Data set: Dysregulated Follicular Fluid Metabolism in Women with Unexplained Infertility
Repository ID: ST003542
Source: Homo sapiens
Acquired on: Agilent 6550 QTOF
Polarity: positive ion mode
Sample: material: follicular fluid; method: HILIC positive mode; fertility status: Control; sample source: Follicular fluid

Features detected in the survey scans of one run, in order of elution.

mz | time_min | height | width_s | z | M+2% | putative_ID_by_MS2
332.3278 | 0.92 | 1.4e4 | 13 | - | - |
326.3748 | 0.92 | 1.0e4 | 18 | - | - |
304.2966 | 0.99 | 4.9e4 | 13 | 1 | - |
685.4295 | 0.99 | 3.6e4 | 16 | 1 | - |
663.4487 | 0.99 | 3.1e4 | 16 | 1 | - |
540.5301 | 0.99 | 2.5e4 | 12 | - | - |
358.2245 | 0.99 | 1.5e4 | 16 | - | - |
596.5912 | 0.99 | 1.4e4 | 30 | - | - |
372.2399 | 0.99 | 1.1e4 | 21 | - | - |
256.2970 | 0.99 | 1.1e4 | 16 | - | - |
228.2657 | 0.99 | 1.0e4 | 16 | - | - |
338.3387 | 1.07 | 2.4e5 | 14 | 1 | - |
599.3853 | 1.07 | 1.1e5 | 10 | 1 | - |
374.2994 | 1.07 | 6.9e4 | 10 | - | - |
607.2599 | 1.07 | 5.5e4 | 14 | - | - |
608.2657 | 1.07 | 4.0e4 | 10 | - | - |
634.4467 | 1.07 | 2.8e4 | 14 | - | - |
678.4727 | 1.07 | 2.7e4 | 10 | - | - |
590.4207 | 1.07 | 2.5e4 | 14 | - | - |
546.3948 | 1.07 | 2.1e4 | 17 | - | - |
766.5245 | 1.07 | 2.0e4 | 10 | - | - |
501.3760 | 1.07 | 1.3e4 | 17 | - | - |
463.2974 | 1.07 | 1.2e4 | 12 | - | - |
723.5053 | 1.07 | 1.2e4 | 10 | - | - |
341.2632 | 1.07 | 9.7e3 | 17 | - | - |
282.2760 | 1.07 | 9.4e3 | 19 | - | - |
512.4105 | 1.07 | 9.3e3 | 24 | 1 | - |
614.4777 | 1.07 | 9.1e3 | 14 | - | - |
609.2797 | 1.12 | 1.2e7 | 12 | 1 | 13 | Reserpine, C33H40N2O9 [M+H]+
331.2067 | 1.12 | 4.5e5 | 8 | 1 | - |
316.2092 | 1.12 | 2.0e5 | 11 | 1 | 2 |
367.2658 | 1.12 | 1.5e5 | 8 | 1 | - |
288.2868 | 1.12 | 1.2e5 | 11 | 1 | - |
384.2920 | 1.12 | 1.1e5 | 8 | 1 | - |
376.3150 | 1.12 | 7.2e4 | 12 | 1 | - |
150.1261 | 1.12 | 6.8e4 | 15 | 1 | - |
309.2242 | 1.12 | 6.6e4 | 11 | 1 | - |
228.2297 | 1.12 | 4.0e4 | 11 | - | - |
139.1215 | 1.12 | 3.5e4 | 24 | - | - |
555.3587 | 1.12 | 3.0e4 | 8 | - | - |
